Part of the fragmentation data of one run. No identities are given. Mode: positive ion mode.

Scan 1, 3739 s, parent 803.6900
# m/z | rel_int (%)
184.026 | 100
185.012 | 29
186.006 | 10
785.814 | 28

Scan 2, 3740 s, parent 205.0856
# m/z | rel_int (%)
92.981 | 59
126.837 | 62
163.945 | 67
163.969 | 96
185.036 | 83
205.089 | 100

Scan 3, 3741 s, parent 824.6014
# m/z | rel_int (%)
184.048 | 16
683.681 | 100
684.361 | 5
764.704 | 12
765.740 | 19

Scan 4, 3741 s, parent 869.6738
# m/z | rel_int (%)
184.055 | 45
185.068 | 12
208.070 | 5
523.694 | 6
575.606 | 9
587.569 | 21
605.459 | 6
613.610 | 20
615.646 | 17
662.837 | 6
683.889 | 11
684.710 | 100
774.806 | 8
782.735 | 8
809.716 | 7
811.919 | 5
834.784 | 7
851.887 | 41

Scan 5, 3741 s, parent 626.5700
# m/z | rel_int (%)
94.914 | 7
184.071 | 11
211.003 | 7
262.252 | 35
264.269 | 32
280.265 | 9
283.267 | 12
608.331 | 9
608.615 | 14
626.577 | 100

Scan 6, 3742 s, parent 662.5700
# m/z | rel_int (%)
287.272 | 13
341.357 | 85
361.320 | 10
607.455 | 5
627.792 | 18
644.729 | 12
645.646 | 100

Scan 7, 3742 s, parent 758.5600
# m/z | rel_int (%)
184.132 | 90
392.436 | 10
617.762 | 100
698.695 | 10
699.670 | 8
740.850 | 7

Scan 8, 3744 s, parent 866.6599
# m/z | rel_int (%)
183.992 | 100
681.666 | 8
725.753 | 4
735.680 | 10
771.714 | 6
806.734 | 10
807.740 | 13
808.752 | 6

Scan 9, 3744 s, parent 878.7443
# m/z | rel_int (%)
463.381 | 9
465.384 | 6
467.464 | 5
549.572 | 20
561.530 | 12
587.583 | 26
589.580 | 17
615.579 | 15
719.683 | 21
736.880 | 5
737.775 | 35
760.742 | 29
761.710 | 4
825.761 | 13
842.963 | 10
843.822 | 100
860.849 | 31

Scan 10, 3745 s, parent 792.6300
# m/z | rel_int (%)
184.127 | 41
185.084 | 14
186.193 | 6
493.508 | 8
607.734 | 5
612.746 | 11
651.681 | 100
774.784 | 5

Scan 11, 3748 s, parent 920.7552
# m/z | rel_int (%)
491.487 | 16
529.462 | 12
575.607 | 80
587.565 | 33
589.628 | 18
605.605 | 12
613.650 | 25
615.608 | 31
629.587 | 17
735.742 | 75
745.715 | 66
785.797 | 17
851.834 | 28
867.824 | 23
869.756 | 100
885.851 | 34
902.889 | 20
903.908 | 18

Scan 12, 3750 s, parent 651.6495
# m/z | rel_int (%)
264.297 | 5
301.369 | 5
593.711 | 100
632.703 | 10
633.776 | 20
634.727 | 15

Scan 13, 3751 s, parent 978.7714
# m/z | rel_int (%)
551.683 | 18
575.562 | 13
577.680 | 50
579.704 | 28
608.853 | 18
627.637 | 18
635.450 | 20
645.611 | 23
663.775 | 31
677.589 | 17
679.617 | 25
687.591 | 18
705.657 | 29
925.819 | 70
943.839 | 92
959.920 | 15
960.921 | 100
961.961 | 52

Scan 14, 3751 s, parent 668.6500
# m/z | rel_int (%)
612.623 | 5
632.791 | 7
650.054 | 7
650.776 | 100
651.410 | 6

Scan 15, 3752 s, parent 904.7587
# m/z | rel_int (%)
465.423 | 6
491.452 | 5
493.498 | 5
575.586 | 16
587.591 | 16
589.586 | 8
613.567 | 11
615.606 | 17
745.746 | 18
755.732 | 5
786.815 | 16
851.857 | 20
869.797 | 100
886.886 | 33
887.882 | 7

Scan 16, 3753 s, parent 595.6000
# m/z | rel_int (%)
309.327 | 16
310.309 | 46
311.313 | 100
312.317 | 58
327.337 | 21
328.340 | 47
329.344 | 28

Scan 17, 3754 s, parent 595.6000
# m/z | rel_int (%)
576.781 | 16
577.737 | 100

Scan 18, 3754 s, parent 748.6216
# m/z | rel_int (%)
184.133 | 100
364.346 | 43
385.360 | 16
607.706 | 10
730.680 | 10

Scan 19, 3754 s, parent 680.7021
# m/z | rel_int (%)
593.683 | 100
624.471 | 5
662.654 | 8
663.677 | 5

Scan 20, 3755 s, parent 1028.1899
# m/z | rel_int (%)
907.221 | 14
995.249 | 100
1010.304 | 5
1011.364 | 24

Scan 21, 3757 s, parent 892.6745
# m/z | rel_int (%)
184.035 | 100
549.581 | 4
551.612 | 5
606.465 | 6
619.622 | 5
707.680 | 15
761.780 | 6
832.822 | 6
857.817 | 10
873.964 | 4
874.859 | 6
875.891 | 10

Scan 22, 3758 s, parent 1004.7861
# m/z | rel_int (%)
402.410 | 15
577.613 | 25
603.914 | 11
605.732 | 35
624.701 | 15
625.661 | 22
627.752 | 11
687.723 | 23
695.762 | 12
705.717 | 19
723.609 | 26
886.997 | 12
933.922 | 13
952.000 | 32
961.810 | 15
969.968 | 38
987.017 | 100
988.015 | 18

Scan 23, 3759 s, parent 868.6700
# m/z | rel_int (%)
184.095 | 100
185.091 | 10
683.743 | 82
773.845 | 4
810.749 | 5
850.981 | 6

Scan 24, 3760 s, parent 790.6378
# m/z | rel_int (%)
184.139 | 100
185.096 | 10
605.724 | 20
649.791 | 7
772.853 | 6

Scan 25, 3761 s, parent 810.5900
# m/z | rel_int (%)
184.042 | 26
389.325 | 6
390.313 | 8
391.351 | 6
392.321 | 4
393.335 | 4
420.379 | 17
421.382 | 26
422.384 | 16
630.744 | 17
648.835 | 6
669.728 | 100
751.664 | 13
792.700 | 12

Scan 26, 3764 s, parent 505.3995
# m/z | rel_int (%)
122.914 | 25
139.143 | 44
253.186 | 30
329.300 | 22
351.414 | 32
361.337 | 28
377.662 | 20
393.486 | 27
407.494 | 32
429.798 | 22
444.418 | 21
445.677 | 36
449.768 | 48
455.768 | 69
475.436 | 31
488.658 | 100
497.089 | 57
499.444 | 26

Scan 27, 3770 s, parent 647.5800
# m/z | rel_int (%)
341.361 | 17
363.440 | 11
389.360 | 4
390.411 | 9
573.784 | 6
591.567 | 12
611.743 | 6
612.751 | 4
629.075 | 4
629.701 | 100
630.741 | 75

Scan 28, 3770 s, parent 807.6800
# m/z | rel_int (%)
184.049 | 54
185.178 | 31
388.384 | 32
420.480 | 32
421.411 | 65
506.570 | 89
509.550 | 53
510.553 | 99
604.722 | 48
627.754 | 73
629.841 | 49
645.361 | 26
666.748 | 58
748.747 | 100
764.692 | 91
772.866 | 32
789.804 | 82
790.686 | 35

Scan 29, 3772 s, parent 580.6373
# m/z | rel_int (%)
267.295 | 21
562.744 | 92
563.679 | 100

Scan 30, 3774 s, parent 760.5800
# m/z | rel_int (%)
184.126 | 100
364.372 | 16
365.384 | 20
366.391 | 10
367.394 | 5
368.435 | 9
369.424 | 5
392.418 | 25
393.397 | 39
394.419 | 21
742.738 | 22

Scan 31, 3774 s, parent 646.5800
# m/z | rel_int (%)
264.333 | 5
287.277 | 6
341.039 | 4
342.417 | 6
389.449 | 14
591.428 | 7
610.841 | 5
628.712 | 100
629.642 | 40

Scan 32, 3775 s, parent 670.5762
# m/z | rel_int (%)
268.324 | 29
295.318 | 5
385.340 | 57
537.659 | 5
551.714 | 4
553.930 | 5
572.618 | 6
573.691 | 6
583.619 | 6
606.770 | 9
607.889 | 10
614.690 | 12
634.748 | 12
635.600 | 5
652.769 | 100
653.661 | 58

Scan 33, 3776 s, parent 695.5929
# m/z | rel_int (%)
311.279 | 53
339.373 | 8
411.333 | 14
437.425 | 10
438.508 | 33
527.378 | 10
580.662 | 10
597.603 | 55
598.617 | 12
635.702 | 13
637.500 | 27
639.599 | 32
647.548 | 15
660.122 | 12
660.762 | 8
676.875 | 11
677.755 | 100
678.736 | 47

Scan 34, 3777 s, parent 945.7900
# m/z | rel_int (%)
576.654 | 19
577.723 | 11
578.636 | 9
601.590 | 14
602.690 | 17
603.770 | 10
604.727 | 32
645.734 | 11
671.632 | 11
672.687 | 9
814.900 | 26
885.812 | 9
892.818 | 25
910.805 | 100
913.987 | 10
927.430 | 10
928.189 | 96
929.021 | 97

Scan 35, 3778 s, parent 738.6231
# m/z | rel_int (%)
378.362 | 5
437.443 | 42
439.453 | 55
605.687 | 100
721.736 | 14

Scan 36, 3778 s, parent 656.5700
# m/z | rel_int (%)
355.387 | 13
356.379 | 29
357.385 | 21
381.381 | 28
382.400 | 74
383.403 | 71
384.421 | 23
385.412 | 20
409.440 | 6
410.428 | 19
411.438 | 16
549.639 | 6
550.679 | 27
551.625 | 100
578.715 | 5
579.662 | 43
638.749 | 14
639.669 | 36

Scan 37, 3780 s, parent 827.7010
# m/z | rel_int (%)
184.116 | 100
185.054 | 6
685.792 | 6
686.804 | 68
809.873 | 27

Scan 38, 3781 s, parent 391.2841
# m/z | rel_int (%)
71.093 | 13
113.074 | 35
148.975 | 88
167.059 | 19
261.027 | 19
279.135 | 100
294.314 | 21

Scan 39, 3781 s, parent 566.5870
# m/z | rel_int (%)
211.225 | 5
239.290 | 24
272.332 | 6
282.346 | 24
323.385 | 14
327.405 | 14
328.395 | 18
547.681 | 11
548.731 | 100
549.653 | 55

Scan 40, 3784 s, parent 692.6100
# m/z | rel_int (%)
341.381 | 6
342.389 | 9
343.394 | 6
390.412 | 7
391.428 | 5
657.746 | 16
674.999 | 17
675.748 | 100

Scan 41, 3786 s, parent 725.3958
# m/z | rel_int (%)
333.374 | 7
339.985 | 7
351.380 | 33
361.287 | 29
362.324 | 12
364.283 | 100
365.285 | 37
423.436 | 5
425.376 | 7
605.588 | 11
606.678 | 10
627.718 | 11
706.747 | 18
707.720 | 19
708.441 | 18

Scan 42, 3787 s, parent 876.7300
# m/z | rel_int (%)
184.068 | 26
549.652 | 28
577.548 | 28
603.591 | 60
605.615 | 65
631.646 | 32
690.863 | 6
691.767 | 20
735.735 | 100
736.373 | 4
816.818 | 11
817.711 | 5
823.851 | 6
825.976 | 4
841.816 | 35
858.964 | 20
859.843 | 60

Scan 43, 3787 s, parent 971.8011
# m/z | rel_int (%)
389.340 | 27
577.755 | 12
578.696 | 15
602.672 | 10
603.663 | 10
604.793 | 12
628.830 | 13
646.774 | 18
672.614 | 12
840.802 | 27
909.039 | 13
911.782 | 12
918.957 | 24
936.112 | 18
936.895 | 100
952.925 | 40
953.905 | 72
954.851 | 95

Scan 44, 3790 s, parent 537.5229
# m/z | rel_int (%)
113.141 | 6
127.076 | 8
155.137 | 11
169.165 | 12
225.217 | 20
239.251 | 8
257.316 | 5
263.291 | 16
267.255 | 4
281.313 | 100
282.334 | 8
297.316 | 18
299.333 | 13
495.522 | 13
504.208 | 5
519.626 | 25
520.270 | 22

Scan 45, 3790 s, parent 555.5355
# m/z | rel_int (%)
173.091 | 19
201.135 | 58
202.190 | 7
313.317 | 13
537.580 | 100
538.563 | 22

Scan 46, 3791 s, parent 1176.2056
# m/z | rel_int (%)
538.266 | 8
549.353 | 13
550.497 | 8
574.140 | 10
872.855 | 9
1015.925 | 7
1040.224 | 43
1054.216 | 11
1116.949 | 7
1118.795 | 7
1128.280 | 52
1131.115 | 7
1141.091 | 10
1142.360 | 100
1144.316 | 20
1146.271 | 7
1159.022 | 25
1160.190 | 10

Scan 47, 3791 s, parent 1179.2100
# m/z | rel_int (%)
528.501 | 7
552.420 | 7
572.429 | 9
596.727 | 7
687.720 | 7
800.962 | 6
820.235 | 6
1042.167 | 42
1055.526 | 7
1056.338 | 11
1129.462 | 11
1130.300 | 54
1143.604 | 11
1144.334 | 100
1145.444 | 9
1146.622 | 24
1161.114 | 20
1162.244 | 12

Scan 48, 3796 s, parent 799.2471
# m/z | rel_int (%)
184.144 | 100
515.461 | 7
517.559 | 5
535.592 | 7
543.505 | 15
552.612 | 6
571.634 | 9
616.481 | 10
617.740 | 10
657.815 | 6
658.894 | 18
738.853 | 7
739.725 | 16
740.666 | 11
755.700 | 17
756.720 | 7
780.896 | 7
781.865 | 48

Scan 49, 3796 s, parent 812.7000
# m/z | rel_int (%)
184.124 | 75
185.082 | 9
627.711 | 26
632.846 | 10
650.755 | 6
669.728 | 9
670.825 | 16
671.782 | 79
753.802 | 36
794.840 | 100

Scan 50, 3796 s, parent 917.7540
# m/z | rel_int (%)
617.625 | 10
618.519 | 11
619.755 | 12
620.643 | 9
643.789 | 9
644.596 | 16
646.690 | 10
661.711 | 10
786.714 | 100
800.787 | 10
857.740 | 25
858.750 | 19
859.998 | 9
864.905 | 8
882.847 | 30
899.247 | 16
899.926 | 57
900.889 | 22

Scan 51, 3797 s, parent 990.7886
# m/z | rel_int (%)
282.328 | 27
479.577 | 31
517.513 | 29
577.691 | 32
583.667 | 31
603.704 | 50
605.628 | 100
630.536 | 58
655.647 | 34
673.687 | 38
709.734 | 40
930.723 | 65
938.040 | 35
940.097 | 27
955.964 | 82
958.926 | 46
972.851 | 96
973.893 | 28

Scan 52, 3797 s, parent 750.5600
# m/z | rel_int (%)
184.073 | 100
185.077 | 24
186.078 | 10
361.274 | 8
387.290 | 12
626.584 | 7

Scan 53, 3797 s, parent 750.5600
# m/z | rel_int (%)
184.061 | 47
185.063 | 14
361.350 | 24
364.323 | 100
365.330 | 11
387.379 | 43
390.345 | 98
391.003 | 5
609.647 | 19
626.817 | 21
631.768 | 6
652.614 | 4
663.647 | 5
732.662 | 43
733.776 | 6

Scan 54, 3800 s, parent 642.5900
# m/z | rel_int (%)
262.253 | 30
313.317 | 5
314.329 | 4
339.322 | 8
340.328 | 20
341.353 | 29
342.415 | 20
343.341 | 15
369.395 | 10
397.479 | 4
537.611 | 4
606.722 | 4
607.660 | 65
612.766 | 13
624.712 | 100
625.634 | 94

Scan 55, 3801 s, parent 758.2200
# m/z | rel_int (%)
149.045 | 51
167.055 | 10
184.073 | 87
221.084 | 42
225.043 | 25
239.095 | 21
281.051 | 75
299.062 | 100
339.289 | 15
341.018 | 36
355.070 | 54
359.029 | 58
367.321 | 24
369.337 | 11
395.352 | 12
415.037 | 65
429.089 | 40
503.107 | 18

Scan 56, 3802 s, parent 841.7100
# m/z | rel_int (%)
184.050 | 100
184.847 | 5
656.717 | 11
700.769 | 4
823.784 | 30

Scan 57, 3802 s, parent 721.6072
# m/z | rel_int (%)
184.076 | 100
185.026 | 15
580.725 | 5
605.629 | 7
606.633 | 5
623.583 | 4
661.623 | 17
702.810 | 4
703.807 | 14
704.837 | 5

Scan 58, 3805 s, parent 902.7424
# m/z | rel_int (%)
575.602 | 41
603.601 | 51
605.619 | 56
629.581 | 55
631.623 | 65
761.792 | 4
849.915 | 5
867.854 | 48
884.830 | 27
885.859 | 100

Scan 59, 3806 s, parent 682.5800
# m/z | rel_int (%)
383.437 | 24
384.456 | 52
385.465 | 36
407.438 | 22
408.445 | 57
409.454 | 50
575.706 | 5
576.708 | 23
577.678 | 100
664.854 | 10
665.705 | 12

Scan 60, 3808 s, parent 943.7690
# m/z | rel_int (%)
184.073 | 100
185.077 | 7
250.054 | 4
367.248 | 6
455.338 | 4
517.521 | 5
522.597 | 5
524.592 | 9
577.514 | 5
618.032 | 4
645.391 | 10
942.192 | 4
943.757 | 31

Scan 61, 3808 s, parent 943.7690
# m/z | rel_int (%)
575.759 | 30
576.581 | 30
643.606 | 26
644.491 | 37
645.617 | 29
646.578 | 20
659.691 | 15
661.628 | 15
812.756 | 30
882.768 | 33
883.730 | 100
884.755 | 22
885.975 | 17
908.936 | 56
911.800 | 14
924.945 | 28
925.868 | 100
926.839 | 91

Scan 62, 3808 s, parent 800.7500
# m/z | rel_int (%)
184.086 | 100
659.761 | 26
660.506 | 5
740.791 | 5
782.861 | 9
783.742 | 6

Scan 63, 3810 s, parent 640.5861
# m/z | rel_int (%)
339.339 | 58
341.369 | 80
605.688 | 69
623.600 | 100

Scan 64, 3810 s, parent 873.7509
# m/z | rel_int (%)
93.949 | 4
176.132 | 5
184.073 | 100
185.077 | 12
186.076 | 6
219.202 | 5
246.087 | 7
306.201 | 5
451.151 | 5
688.632 | 17
713.303 | 5
714.891 | 5

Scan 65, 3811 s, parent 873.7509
# m/z | rel_int (%)
687.891 | 10
688.749 | 100
813.810 | 7
814.798 | 4
815.814 | 7
855.859 | 11
856.791 | 5

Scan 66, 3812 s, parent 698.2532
# m/z | rel_int (%)
149.045 | 57
167.055 | 13
207.032 | 6
209.012 | 5
221.084 | 100
225.043 | 77
239.095 | 48
281.051 | 31
295.103 | 40
299.062 | 43
311.294 | 5
313.114 | 6
355.070 | 10
369.122 | 18

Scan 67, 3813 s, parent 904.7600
# m/z | rel_int (%)
465.570 | 6
467.522 | 10
491.498 | 15
493.521 | 7
507.524 | 12
531.521 | 17
575.743 | 23
587.609 | 6
589.637 | 5
605.693 | 6
613.647 | 20
631.625 | 8
769.914 | 17
787.854 | 6
851.869 | 32
869.880 | 100
887.054 | 10
887.923 | 12

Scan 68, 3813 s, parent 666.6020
# m/z | rel_int (%)
311.314 | 100
313.256 | 8
339.306 | 54
367.353 | 63
393.411 | 8
551.586 | 7
610.509 | 9
631.626 | 89
648.778 | 30
649.676 | 93

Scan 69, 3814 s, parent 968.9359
# m/z | rel_int (%)
551.772 | 15
577.722 | 19
578.724 | 25
838.929 | 33
852.940 | 26
880.800 | 21
882.067 | 20
893.973 | 19
909.859 | 17
911.893 | 29
916.945 | 24
934.999 | 73
936.172 | 21
937.334 | 40
938.011 | 18
951.375 | 39
952.211 | 91
952.974 | 100

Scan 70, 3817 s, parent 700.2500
# m/z | rel_int (%)
149.045 | 88
151.042 | 16
167.055 | 20
221.084 | 96
222.084 | 28
223.081 | 29
225.043 | 100
226.043 | 23
227.039 | 33
239.095 | 44
240.095 | 12
241.092 | 13
281.051 | 28
282.052 | 12
283.048 | 16
299.062 | 31
300.062 | 15
301.059 | 25

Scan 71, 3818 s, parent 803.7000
# m/z | rel_int (%)
184.106 | 100
185.089 | 10
662.751 | 24
785.852 | 16

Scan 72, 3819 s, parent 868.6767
# m/z | rel_int (%)
184.046 | 100
507.411 | 5
683.706 | 16
773.750 | 6
850.898 | 4

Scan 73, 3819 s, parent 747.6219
# m/z | rel_int (%)
184.125 | 95
185.128 | 16
364.397 | 14
365.354 | 11
430.493 | 9
431.517 | 9
463.529 | 8
604.910 | 5
605.680 | 8
606.740 | 100
634.868 | 11
649.713 | 10
704.710 | 4
729.789 | 34

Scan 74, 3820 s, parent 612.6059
# m/z | rel_int (%)
264.311 | 100
264.959 | 9
366.443 | 6

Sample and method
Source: Mus musculus; MERS coronavirus
Instrument: LTQ Orbitrap Velos
Treatment: icMERS-CoV MA1 infection, 5x10^4 pfu
Method: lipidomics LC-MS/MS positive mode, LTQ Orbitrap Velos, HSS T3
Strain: C57BL/6J-hDPP4
Material: lung
Time: day 2
Dose: 5x10^4 pfu
Dataset: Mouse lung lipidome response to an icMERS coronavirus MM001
